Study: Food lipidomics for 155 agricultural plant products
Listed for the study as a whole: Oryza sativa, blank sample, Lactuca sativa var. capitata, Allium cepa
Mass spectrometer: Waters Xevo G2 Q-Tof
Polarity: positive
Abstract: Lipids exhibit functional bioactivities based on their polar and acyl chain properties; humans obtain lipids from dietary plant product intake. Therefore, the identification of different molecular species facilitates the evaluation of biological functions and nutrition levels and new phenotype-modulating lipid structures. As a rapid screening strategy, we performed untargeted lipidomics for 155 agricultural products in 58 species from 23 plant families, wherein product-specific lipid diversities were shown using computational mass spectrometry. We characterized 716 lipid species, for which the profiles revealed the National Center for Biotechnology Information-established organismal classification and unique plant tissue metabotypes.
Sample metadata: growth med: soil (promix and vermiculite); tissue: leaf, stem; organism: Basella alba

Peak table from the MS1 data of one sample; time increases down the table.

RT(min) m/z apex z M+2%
0.06 144.985 5.9e2 - -
0.11 169.116 3.6e2 - -
0.11 234.053 3.4e2 - -
0.12 197.000 4.2e2 - -
0.14 170.135 5.7e2 - -
0.15 128.109 3.3e2 - -
0.16 147.930 7.7e2 - -
0.16 167.108 4.6e2 - -
0.16 182.986 4.3e2 - -
0.17 188.954 4.6e2 - -
0.18 144.982 8.4e2 - -
0.18 391.289 3.4e2 - -
0.18 190.958 6.6e2 - -
0.19 149.025 3.8e2 - -
0.19 114.091 3.2e2 - -
0.20 207.160 5.5e2 - -
0.20 155.104 5.0e2 - -
0.20 199.169 4.5e2 - -
0.21 170.130 7.1e2 - -
0.22 188.956 7.0e2 - -
0.23 199.169 5.1e2 - -
0.24 335.111 9.0e2 - -
0.26 449.106 1.3e3 - -
0.26 104.108 1.2e3 - -
0.26 425.081 9.7e2 - -
0.26 595.162 9.2e2 - -
0.26 471.070 9.0e2 - -
0.26 165.055 7.2e2 - -
0.26 381.085 4.1e2 - -
0.27 127.122 1.1e3 - -
0.27 269.127 4.6e2 - -
0.27 415.106 4.1e2 - -
0.27 633.119 4.0e2 - -
0.27 184.081 3.4e2 - -
0.30 151.076 1.7e3 - -
0.30 168.101 8.2e2 - -
0.30 118.085 6.4e2 - -
0.30 314.122 6.3e2 - -
0.30 177.057 6.2e2 - -
0.30 181.051 4.4e2 - -
0.30 150.055 4.0e2 - -
0.30 151.097 3.5e2 - -
0.30 180.096 3.1e2 - -
0.32 154.087 8.9e2 - -
0.32 185.120 6.4e2 - -
0.32 137.063 4.4e2 - -
0.34 269.140 8.7e2 - -
0.34 344.148 7.3e2 - -
0.34 177.051 6.1e2 - -
0.34 283.152 6.1e2 - -
0.34 265.112 5.0e2 - -
0.34 226.106 4.6e2 - -
0.34 249.153 4.4e2 - -
0.34 209.154 4.3e2 - -
0.35 251.166 9.4e2 - -
0.35 211.137 9.4e2 - -
0.35 241.146 7.8e2 - -
0.35 167.106 7.0e2 - -
0.35 267.158 6.4e2 - -
0.35 279.160 5.3e2 - -
0.35 163.135 4.8e2 - -
0.35 191.144 4.7e2 - -
0.36 195.100 7.6e2 - -
0.37 197.117 1.2e3 - -
0.37 225.151 9.8e2 - -
0.37 211.132 8.7e2 - -
0.37 267.162 7.6e2 - -
0.37 229.146 4.6e2 - -
0.37 203.124 3.6e2 - -
0.38 217.050 5.9e2 - -
0.38 195.142 5.2e2 - -
0.38 760.394 3.8e2 - -
0.38 187.120 3.7e2 - -
0.38 297.170 3.5e2 - -
0.38 676.383 3.1e2 - -
0.38 276.196 6.3e2 - -
0.38 163.132 4.5e2 - -
0.38 169.125 4.3e2 - -
0.38 221.154 4.2e2 - -
0.38 213.150 4.1e2 - -
0.38 309.209 3.1e2 - -
0.39 241.143 6.5e2 - -
0.39 180.104 4.8e2 - -
0.39 185.125 3.8e2 - -
0.39 149.930 6.8e2 - -
0.39 170.134 5.0e2 - -
0.39 149.022 4.3e2 - -
0.39 237.187 3.1e2 - -
0.39 190.958 7.1e2 - -
0.39 188.962 5.0e2 - -
0.39 128.109 3.8e2 - -
0.40 195.137 7.4e2 - -
0.40 167.109 3.9e2 - -
0.40 692.386 3.8e2 - -
0.40 255.158 3.7e2 - -
0.40 292.196 6.4e2 - -
0.40 209.156 6.2e2 - -
0.41 228.198 4.3e2 - -
0.41 317.265 3.6e2 - -
0.41 171.151 1.0e3 - -
